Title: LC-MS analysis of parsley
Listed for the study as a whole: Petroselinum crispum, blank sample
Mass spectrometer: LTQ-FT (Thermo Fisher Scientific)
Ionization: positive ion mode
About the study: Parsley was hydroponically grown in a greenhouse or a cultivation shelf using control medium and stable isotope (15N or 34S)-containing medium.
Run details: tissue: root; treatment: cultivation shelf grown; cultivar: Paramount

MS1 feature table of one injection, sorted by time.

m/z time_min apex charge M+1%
592.3749 57.24 3.7e5 1 36
377.2800 57.24 3.5e5 1 21
356.6654 57.41 1.9e5 2 31
798.3046 57.49 2.5e6 1 41
390.6515 57.49 2.0e5 2 38
598.2802 57.73 2.2e5 1 29
740.2694 57.86 6.4e5 - -
582.2490 57.90 1.4e5 1 24
470.2757 58.02 1.8e5 1 21
624.2604 58.15 1.2e5 1 24
468.2604 58.15 1.2e5 1 19
602.2753 58.19 3.5e5 1 29
566.2531 58.23 9.3e5 1 29
741.2831 58.31 5.7e5 1 39
561.2930 58.31 3.5e5 1 29
798.3063 58.40 5.6e5 1 40
724.3237 58.65 1.6e5 1 33
468.2587 58.86 2.5e6 1 25
724.2768 58.99 1.5e5 1 28
552.2386 59.03 1.3e5 1 20
766.3334 59.07 9.6e5 1 40
598.2797 59.19 9.4e5 1 30
550.2580 59.27 1.9e6 1 30
582.2491 59.31 2.7e5 1 28
782.3115 59.73 2.8e5 1 38
582.2484 59.91 5.2e5 1 28
576.3803 59.99 4.1e5 1 38
798.3064 59.99 3.7e5 1 39
436.2337 60.03 2.1e5 1 23
407.2545 60.08 2.0e5 1 22
566.2532 60.12 3.6e5 1 27
564.2378 60.16 3.4e5 1 28
398.2445 60.16 1.3e5 1 18
637.2915 60.20 2.6e5 1 31
598.2804 60.24 2.8e5 1 29
568.2683 60.32 1.1e6 1 30
1028.3448 60.54 1.2e5 1 45
788.3282 60.63 2.2e5 1 37
798.3057 60.85 3.1e5 1 41
582.2485 61.16 3.4e5 1 29
453.2594 61.33 1.6e6 1 26
728.3067 61.45 4.2e5 1 35
638.2746 61.49 8.1e5 1 33
280.2275 61.70 1.3e5 1 14
798.3122 61.88 1.1e6 1 41
188.6436 61.98 4.5e5 3 19
189.2007 62.02 2.6e5 - -
226.3073 62.02 1.6e5 - -
377.1660 62.02 1.6e5 - -
566.2528 62.06 8.8e7 1 26
1131.5177 62.06 2.6e6 1 67
565.2522 62.06 2.1e6 - -
188.8666 62.06 2.0e6 - -
188.9782 62.06 1.3e6 - -
188.6439 62.06 1.2e6 1 1
113.2937 62.06 1.2e6 - -
113.2536 62.06 1.0e6 - -
564.2552 62.06 9.0e5 - -
113.3338 62.06 8.5e5 - -
564.2616 62.06 7.3e5 - -
567.2475 62.06 6.6e5 - -
569.2685 62.06 6.1e5 1 30
113.2135 62.06 3.9e5 - -
563.2688 62.06 3.8e5 - -
113.3738 62.06 3.7e5 - -
113.3740 62.06 3.6e5 - -
188.5333 62.06 3.4e5 3 30
283.3780 62.06 3.3e5 - -
188.5327 62.06 3.3e5 3 31
283.3819 62.06 3.1e5 1 8
226.4677 62.06 3.0e5 - -
1135.5342 62.06 2.8e5 1 66
141.6284 62.06 2.7e5 - -
378.0580 62.06 2.7e5 - -
1127.5293 62.06 2.7e5 - -
226.6281 62.06 2.7e5 - -
189.2010 62.06 2.6e5 - -
141.6294 62.06 2.6e5 - -
282.8807 62.06 2.5e5 1 11
282.8768 62.06 2.4e5 1 21
226.5075 62.06 2.1e5 - -
377.5010 62.06 2.1e5 - -
113.4139 62.06 2.0e5 - -
570.2834 62.06 1.9e5 1 31
283.3859 62.06 1.9e5 2 24
1128.5178 62.06 1.9e5 1 29
377.9471 62.06 1.9e5 1 23
226.6680 62.06 1.8e5 - -
141.6912 62.06 1.7e5 - -
125.8750 62.06 1.6e5 - -
161.8917 62.06 1.6e5 - -
141.6921 62.06 1.6e5 - -
562.2312 62.06 1.5e5 - -
570.3321 62.06 1.3e5 - -
378.5054 62.06 1.2e5 - -
282.8847 62.06 1.2e5 1 24
113.2135 62.16 1.9e5 - -
782.3196 62.20 5.5e5 1 37
582.2906 62.26 1.3e5 1 23
262.2169 62.49 4.1e5 1 0
598.2795 62.87 7.2e5 1 30
782.3107 63.04 7.2e5 1 40
509.2319 63.08 7.7e5 1 26
578.2540 63.13 3.6e5 1 31
662.3231 63.21 2.2e5 1 34
387.2284 63.21 1.6e5 1 22
741.2847 63.30 1.5e5 1 33
725.2897 63.38 2.3e5 1 36
582.2848 63.47 3.4e5 1 29
566.2528 63.60 7.4e5 1 29
394.2052 63.68 1.4e5 1 20
405.2387 63.91 1.2e5 1 20
624.2954 64.08 1.8e5 1 31
782.3108 64.26 3.9e5 1 40
570.2855 64.26 1.4e5 1 26
725.2910 64.42 1.8e5 1 34
371.2812 64.42 1.4e5 1 18
380.1891 64.46 1.1e6 1 22
316.2850 64.51 3.7e5 1 17
501.1453 64.63 7.8e5 1 19
974.5345 64.63 2.2e5 1 51
439.3578 64.63 2.1e5 1 30
568.2687 65.02 4.3e5 1 28
596.2641 65.06 2.6e5 1 29
550.2590 65.06 1.5e5 1 27
611.2820 65.20 1.2e5 1 29
606.2488 65.29 1.8e5 1 31
566.2532 65.38 3.2e5 1 26
469.1896 65.65 1.6e5 1 22
670.3013 65.87 2.5e5 1 34
750.3380 66.01 7.4e5 1 40
375.6730 66.01 1.7e5 2 34
385.3215 66.32 4.2e5 1 25
566.2533 66.32 2.8e5 1 28
606.2486 66.41 2.1e5 1 30
536.2430 66.76 1.3e5 1 25
596.2651 67.04 1.2e5 1 28
634.3142 67.29 5.3e6 1 35
632.3040 67.29 2.5e5 1 33
621.2958 67.58 2.3e5 1 28
577.2388 67.83 8.9e5 1 31
593.2350 67.83 1.6e5 1 27
627.2225 68.19 8.1e5 1 38
577.2956 68.32 1.2e5 1 29
550.2571 68.68 3.4e6 1 28
328.2856 68.68 1.7e5 1 17
579.2555 68.94 3.3e5 1 29
622.2793 69.07 6.3e5 1 33
552.2736 69.25 1.1e6 1 29
712.3124 69.33 3.2e5 1 38
634.3150 69.67 7.4e6 1 32
632.3053 69.71 3.5e5 1 33
110.1749 69.91 1.5e5 - -
183.6463 69.94 1.1e6 - -
274.8792 69.94 2.0e5 1 29
220.2695 69.94 1.5e5 - -
367.2837 69.94 1.5e5 1 15
549.2579 69.98 2.0e6 - -
183.5347 69.98 2.0e6 - -
110.0945 69.98 1.1e6 - -
183.3121 69.98 1.1e6 3 54
548.2614 69.98 7.5e5 - -
548.2686 69.98 7.4e5 - -
110.1346 69.98 7.1e5 - -
553.2723 69.98 6.0e5 1 29
547.2760 69.98 3.7e5 - -
110.1745 69.98 3.7e5 - -
110.0143 69.98 3.7e5 - -
183.2017 69.98 3.4e5 3 25
275.3804 69.98 2.9e5 2 20
275.3840 69.98 2.7e5 2 18
137.6295 69.98 2.5e5 - -
137.6305 69.98 2.4e5 - -
274.8831 69.98 2.4e5 1 11
1103.5409 69.98 2.4e5 1 63
220.2296 69.98 2.2e5 - -
1095.5394 69.98 2.2e5 - -
367.3948 69.98 2.2e5 - -
275.3877 69.98 1.9e5 2 18
183.8680 69.98 1.7e5 - -
137.6922 69.98 1.5e5 - -
1096.5275 69.98 1.5e5 1 37
157.3215 69.98 1.4e5 - -
122.3203 69.98 1.4e5 - -
157.2397 69.98 1.3e5 - -
137.5043 69.98 1.1e5 - -
550.2577 70.02 9.1e7 1 25
1099.5254 70.02 2.6e6 1 64
183.6460 70.02 8.8e5 - -
110.0544 70.02 8.4e5 - -
183.3117 70.02 6.5e5 - -
183.5335 70.02 3.2e5 3 27
553.2802 70.02 3.1e5 1 56
110.1747 70.02 3.1e5 - -
183.2008 70.02 3.0e5 3 19
183.8688 70.02 2.7e5 - -
551.2718 70.02 2.6e5 1 24
554.2872 70.02 2.1e5 1 30
110.2147 70.02 2.1e5 - -
547.2675 70.02 1.8e5 - -
